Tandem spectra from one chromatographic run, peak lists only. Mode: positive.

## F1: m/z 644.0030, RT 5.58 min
102.079 ... 8%
159.016 ... 4%
236.927 ... 4%
242.930 ... 4%
246.923 ... 4%
256.083 ... 6%
290.929 ... 4%
323.036 ... 4%
337.961 ... 5%
373.962 ... 4%
377.064 ... 5%
378.975 ... 5%
387.182 ... 6%
455.043 ... 4%
514.809 ... 5%
553.049 ... 4%
559.946 ... 4%
578.078 ... 7%
601.889 ... 5%
641.008 ... 12%
641.234 ... 4%
644.012 ... 100%

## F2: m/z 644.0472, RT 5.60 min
228.905 ... 28%
229.951 ... 26%
303.085 ... 31%
320.008 ... 32%
346.193 ... 27%
346.874 ... 34%
366.842 ... 29%
408.109 ... 39%
491.061 ... 35%
493.131 ... 37%
493.665 ... 27%
514.807 ... 29%
515.476 ... 34%
591.023 ... 30%
593.695 ... 29%
602.012 ... 77%
608.557 ... 51%
622.039 ... 49%
623.439 ... 27%
623.538 ... 32%
625.549 ... 29%
641.006 ... 100%

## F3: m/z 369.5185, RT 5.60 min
151.038 ... 35%
207.926 ... 37%
246.922 ... 44%
247.928 ... 100%
288.932 ... 35%
291.213 ... 43%
292.039 ... 35%
297.331 ... 40%
306.943 ... 44%
307.748 ... 46%
309.963 ... 51%
318.003 ... 53%
329.004 ... 35%
329.193 ... 54%
339.060 ... 40%
339.708 ... 59%
348.002 ... 73%
348.692 ... 37%
348.993 ... 41%
349.022 ... 41%
350.008 ... 51%
353.959 ... 62%

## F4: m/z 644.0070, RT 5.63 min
124.077 ... 10%
207.012 ... 7%
213.111 ... 7%
228.083 ... 16%
310.072 ... 6%
347.934 ... 7%
388.840 ... 7%
419.287 ... 7%
429.983 ... 8%
440.084 ... 7%
471.543 ... 7%
473.130 ... 8%
535.232 ... 10%
546.067 ... 7%
582.011 ... 7%
583.606 ... 7%
602.017 ... 7%
640.947 ... 7%
641.007 ... 16%
641.196 ... 7%
641.529 ... 11%
644.013 ... 100%

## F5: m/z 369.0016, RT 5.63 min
97.108 ... 46%
137.019 ... 46%
137.968 ... 44%
170.974 ... 42%
211.038 ... 46%
228.969 ... 54%
229.928 ... 61%
247.933 ... 69%
252.933 ... 42%
267.937 ... 44%
268.926 ... 44%
271.697 ... 49%
288.973 ... 47%
289.947 ... 63%
294.939 ... 44%
309.958 ... 61%
319.064 ... 42%
336.065 ... 42%
339.002 ... 44%
339.092 ... 42%
349.009 ... 100%
360.008 ... 80%

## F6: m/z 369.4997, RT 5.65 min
123.123 ... 39%
161.108 ... 35%
210.032 ... 35%
238.955 ... 34%
243.936 ... 50%
244.932 ... 34%
245.942 ... 35%
247.938 ... 83%
271.932 ... 48%
276.986 ... 43%
286.708 ... 39%
308.988 ... 58%
318.661 ... 34%
325.957 ... 44%
339.988 ... 34%
343.745 ... 44%
348.749 ... 35%
349.006 ... 100%
351.269 ... 36%
359.020 ... 56%
359.103 ... 40%
359.987 ... 32%

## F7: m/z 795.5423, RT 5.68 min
142.028 ... 2%
205.064 ... 3%
274.857 ... 2%
280.307 ... 2%
288.205 ... 3%
377.881 ... 2%
385.012 ... 2%
406.257 ... 3%
440.850 ... 2%
637.147 ... 2%
641.690 ... 2%
686.826 ... 3%
709.921 ... 3%
732.639 ... 2%
733.026 ... 2%
753.045 ... 3%
754.013 ... 4%
755.998 ... 2%
762.040 ... 3%
792.586 ... 3%
793.923 ... 2%
795.549 ... 100%

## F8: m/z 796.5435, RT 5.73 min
212.917 ... 13%
225.979 ... 20%
307.143 ... 16%
314.954 ... 11%
338.009 ... 15%
338.264 ... 12%
489.272 ... 16%
516.228 ... 15%
523.103 ... 12%
595.597 ... 11%
648.997 ... 11%
651.299 ... 14%
663.178 ... 11%
676.428 ... 13%
689.910 ... 11%
709.953 ... 12%
712.236 ... 12%
715.922 ... 14%
718.970 ... 12%
734.675 ... 14%
747.514 ... 17%
796.547 ... 100%

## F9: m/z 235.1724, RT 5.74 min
107.052 ... 4%
110.081 ... 8%
125.038 ... 4%
151.079 ... 5%
179.112 ... 20%
181.119 ... 7%
198.978 ... 7%
203.995 ... 4%
208.924 ... 5%
219.140 ... 4%
221.895 ... 6%
232.093 ... 5%
235.171 ... 100%

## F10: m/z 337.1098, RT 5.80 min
151.039 ... 5%
154.943 ... 8%
180.932 ... 4%
229.045 ... 8%
247.124 ... 5%
268.882 ... 6%
271.980 ... 8%
293.045 ... 4%
293.997 ... 5%
308.864 ... 8%
313.111 ... 6%
314.862 ... 5%
316.015 ... 4%
320.220 ... 5%
330.016 ... 5%
331.223 ... 4%
337.109 ... 100%

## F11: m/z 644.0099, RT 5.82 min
127.064 ... 5%
135.012 ... 5%
198.048 ... 5%
281.042 ... 10%
385.230 ... 6%
486.022 ... 5%
504.168 ... 8%
507.051 ... 7%
527.825 ... 5%
557.934 ... 9%
574.028 ... 5%
576.935 ... 6%
588.694 ... 5%
598.502 ... 5%
600.389 ... 5%
602.014 ... 8%
605.045 ... 7%
629.132 ... 6%
629.324 ... 9%
641.014 ... 24%
641.488 ... 7%
644.008 ... 100%

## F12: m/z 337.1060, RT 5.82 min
80.952 ... 8%
84.963 ... 7%
187.006 ... 7%
230.999 ... 5%
288.883 ... 5%
298.074 ... 7%
299.113 ... 5%
320.014 ... 10%
329.204 ... 9%
334.992 ... 10%
335.179 ... 5%
337.108 ... 100%

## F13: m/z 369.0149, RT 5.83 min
80.057 ... 71%
80.951 ... 93%
116.004 ... 78%
141.134 ... 61%
252.930 ... 78%
254.922 ... 68%
261.074 ... 61%
271.075 ... 71%
287.988 ... 73%
294.947 ... 63%
296.900 ... 68%
298.002 ... 63%
302.964 ... 71%
318.935 ... 61%
321.380 ... 78%
338.990 ... 66%
344.057 ... 66%
348.998 ... 88%
355.964 ... 100%
360.006 ... 71%
362.884 ... 66%
364.866 ... 61%

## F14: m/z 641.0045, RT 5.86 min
95.016 ... 66%
117.005 ... 63%
136.084 ... 66%
162.925 ... 55%
165.947 ... 61%
192.982 ... 68%
211.921 ... 79%
236.923 ... 58%
312.003 ... 53%
353.959 ... 68%
386.913 ... 82%
399.009 ... 55%
477.991 ... 58%
482.011 ... 55%
494.761 ... 58%
520.982 ... 53%
522.003 ... 66%
592.534 ... 97%
631.937 ... 100%
638.531 ... 84%
639.433 ... 79%
641.004 ... 58%

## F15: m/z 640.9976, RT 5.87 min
156.020 ... 27%
167.021 ... 24%
175.007 ... 27%
255.873 ... 29%
259.174 ... 34%
264.923 ... 30%
317.065 ... 40%
340.287 ... 26%
355.076 ... 23%
428.829 ... 23%
435.986 ... 24%
475.790 ... 26%
574.947 ... 37%
578.422 ... 31%
591.184 ... 29%
602.028 ... 36%
604.259 ... 29%
610.858 ... 28%
617.448 ... 27%
618.506 ... 29%
638.984 ... 34%
641.002 ... 100%

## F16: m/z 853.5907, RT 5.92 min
118.100 ... 6%
136.924 ... 6%
211.153 ... 8%
230.996 ... 6%
248.857 ... 6%
311.182 ... 6%
331.008 ... 10%
350.961 ... 8%
448.063 ... 7%
502.163 ... 8%
556.198 ... 6%
563.888 ... 9%
705.989 ... 8%
763.505 ... 7%
788.738 ... 6%
796.417 ... 9%
807.988 ... 8%
820.977 ... 6%
829.116 ... 9%
850.554 ... 9%
850.600 ... 6%
853.594 ... 100%

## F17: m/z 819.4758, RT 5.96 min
125.004 ... 8%
132.963 ... 8%
136.922 ... 10%
159.080 ... 9%
184.075 ... 100%
185.079 ... 18%
221.059 ... 11%
226.950 ... 8%
277.077 ... 11%
302.115 ... 10%
346.039 ... 10%
377.662 ... 8%
421.236 ... 51%
422.244 ... 11%
423.252 ... 8%
463.841 ... 13%
646.876 ... 10%
696.931 ... 11%
703.984 ... 9%
757.013 ... 8%
779.299 ... 8%
815.697 ... 13%

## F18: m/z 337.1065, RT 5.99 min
84.963 ... 9%
116.992 ... 7%
123.125 ... 5%
149.004 ... 5%
149.132 ... 8%
154.019 ... 5%
154.945 ... 9%
157.098 ... 7%
179.877 ... 5%
219.163 ... 9%
229.075 ... 6%
230.888 ... 7%
253.069 ... 6%
266.897 ... 5%
313.171 ... 10%
328.905 ... 5%
329.964 ... 4%
331.685 ... 6%
331.973 ... 8%
337.106 ... 100%

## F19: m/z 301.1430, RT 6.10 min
218.922 ... 5%
228.981 ... 4%
229.984 ... 4%
234.150 ... 11%
242.290 ... 7%
245.059 ... 4%
245.086 ... 9%
249.019 ... 5%
266.285 ... 3%
282.352 ... 4%
299.284 ... 4%
301.145 ... 100%

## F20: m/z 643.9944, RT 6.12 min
145.110 ... 41%
176.003 ... 41%
190.013 ... 31%
245.043 ... 48%
264.267 ... 34%
314.988 ... 38%
317.058 ... 77%
325.020 ... 31%
330.999 ... 45%
336.841 ... 32%
356.203 ... 54%
476.873 ... 35%
485.815 ... 31%
509.038 ... 42%
582.998 ... 35%
586.433 ... 38%
599.950 ... 35%
602.950 ... 52%
603.930 ... 34%
603.998 ... 35%
636.591 ... 34%
641.012 ... 100%

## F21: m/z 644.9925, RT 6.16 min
127.040 ... 72%
136.933 ... 56%
166.081 ... 75%
192.906 ... 56%
211.976 ... 59%
226.957 ... 72%
287.939 ... 75%
352.166 ... 69%
400.878 ... 94%
505.226 ... 62%
518.784 ... 59%
542.823 ... 66%
548.778 ... 66%
556.241 ... 75%
561.700 ... 66%
572.002 ... 84%
582.569 ... 69%
610.503 ... 100%
615.221 ... 94%
626.997 ... 78%
632.546 ... 59%
642.007 ... 72%

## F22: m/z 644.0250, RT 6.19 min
130.895 ... 40%
177.007 ... 43%
249.011 ... 42%
261.039 ... 78%
267.161 ... 45%
267.939 ... 38%
313.001 ... 42%
317.077 ... 100%
327.125 ... 38%
348.851 ... 35%
358.178 ... 43%
381.005 ... 57%
430.996 ... 50%
445.173 ... 45%
467.211 ... 40%
477.011 ... 35%
517.043 ... 38%
565.007 ... 55%
593.129 ... 40%
602.576 ... 52%
606.917 ... 35%
618.890 ... 37%

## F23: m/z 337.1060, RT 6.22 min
153.059 ... 6%
177.969 ... 6%
181.136 ... 5%
214.101 ... 6%
227.893 ... 5%
243.908 ... 7%
248.832 ... 5%
252.068 ... 6%
272.936 ... 6%
290.197 ... 5%
306.094 ... 12%
313.206 ... 5%
315.073 ... 4%
330.956 ... 7%
337.107 ... 100%

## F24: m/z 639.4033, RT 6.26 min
118.925 ... 6%
199.098 ... 7%
214.973 ... 5%
240.970 ... 4%
258.150 ... 7%
274.093 ... 6%
286.077 ... 4%
331.087 ... 6%
363.028 ... 5%
444.828 ... 5%
455.228 ... 4%
481.229 ... 4%
506.863 ... 6%
513.277 ... 6%
528.871 ... 4%
537.814 ... 7%
554.305 ... 5%
598.265 ... 6%
611.049 ... 5%
626.489 ... 6%
632.774 ... 5%
639.412 ... 100%

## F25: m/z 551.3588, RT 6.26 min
88.047 ... 5%
143.046 ... 8%
152.948 ... 6%
173.023 ... 5%
208.023 ... 6%
242.281 ... 6%
250.994 ... 7%
303.290 ... 9%
369.340 ... 7%
376.822 ... 6%
395.769 ... 13%
465.251 ... 9%
467.384 ... 7%
486.932 ... 9%
487.768 ... 7%
490.731 ... 6%
492.896 ... 7%
502.973 ... 8%
525.002 ... 7%
528.907 ... 6%
531.579 ... 9%
551.354 ... 100%

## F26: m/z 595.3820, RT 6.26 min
97.078 ... 8%
111.048 ... 10%
144.982 ... 8%
154.892 ... 8%
317.889 ... 8%
322.817 ... 8%
387.064 ... 7%
395.020 ... 7%
407.035 ... 12%
416.166 ... 7%
424.016 ... 9%
436.520 ... 7%
481.034 ... 13%
489.062 ... 7%
513.488 ... 7%
534.951 ... 7%
541.220 ... 11%
579.560 ... 9%
584.575 ... 12%
592.199 ... 7%
593.343 ... 7%
595.382 ... 100%

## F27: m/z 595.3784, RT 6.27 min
102.062 ... 4%
109.104 ... 4%
155.070 ... 4%
156.078 ... 8%
162.922 ... 4%
164.936 ... 4%
171.073 ... 3%
204.979 ... 7%
279.226 ... 4%
419.320 ... 5%
446.811 ... 4%
475.170 ... 4%
489.689 ... 5%
509.268 ... 4%
510.281 ... 4%
535.226 ... 5%
542.521 ... 4%
561.448 ... 6%
573.835 ... 4%
591.427 ... 4%
592.522 ... 4%
595.381 ... 100%

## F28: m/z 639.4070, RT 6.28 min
225.970 ... 7%
247.934 ... 6%
283.996 ... 8%
295.067 ... 8%
300.919 ... 8%
313.164 ... 9%
314.132 ... 8%
320.881 ... 9%
336.980 ... 6%
355.199 ... 6%
380.449 ... 10%
380.711 ... 6%
417.141 ... 6%
503.121 ... 9%
508.601 ... 11%
521.337 ... 7%
521.897 ... 6%
568.048 ... 15%
574.963 ... 7%
596.949 ... 9%
636.500 ... 7%
639.406 ... 100%

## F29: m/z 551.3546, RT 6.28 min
135.116 ... 9%
169.086 ... 6%
216.099 ... 6%
275.051 ... 10%
282.089 ... 7%
287.138 ... 8%
305.877 ... 6%
327.175 ... 10%
349.008 ... 9%
401.274 ... 8%
409.408 ... 7%
418.159 ... 8%
422.884 ... 10%
461.258 ... 12%
462.254 ... 7%
477.008 ... 7%
477.927 ... 7%
505.533 ... 9%
512.962 ... 16%
521.021 ... 7%
548.287 ... 12%
551.352 ... 100%

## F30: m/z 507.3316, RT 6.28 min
133.105 ... 8%
147.121 ... 9%
195.001 ... 10%
196.053 ... 8%
222.978 ... 11%
224.974 ... 9%
234.125 ... 6%
259.061 ... 11%
271.959 ... 8%
287.130 ... 6%
294.949 ... 6%
313.274 ... 8%
361.096 ... 7%
377.130 ... 6%
411.863 ... 10%
421.216 ... 8%
432.012 ... 7%
435.526 ... 10%
487.072 ... 11%
492.000 ... 9%
505.331 ... 6%
507.332 ... 100%

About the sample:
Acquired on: impact
Study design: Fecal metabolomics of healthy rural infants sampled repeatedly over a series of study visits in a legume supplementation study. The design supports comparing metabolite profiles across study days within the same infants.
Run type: blank
Method: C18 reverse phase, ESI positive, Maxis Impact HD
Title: Malawi Legume Study
Accession: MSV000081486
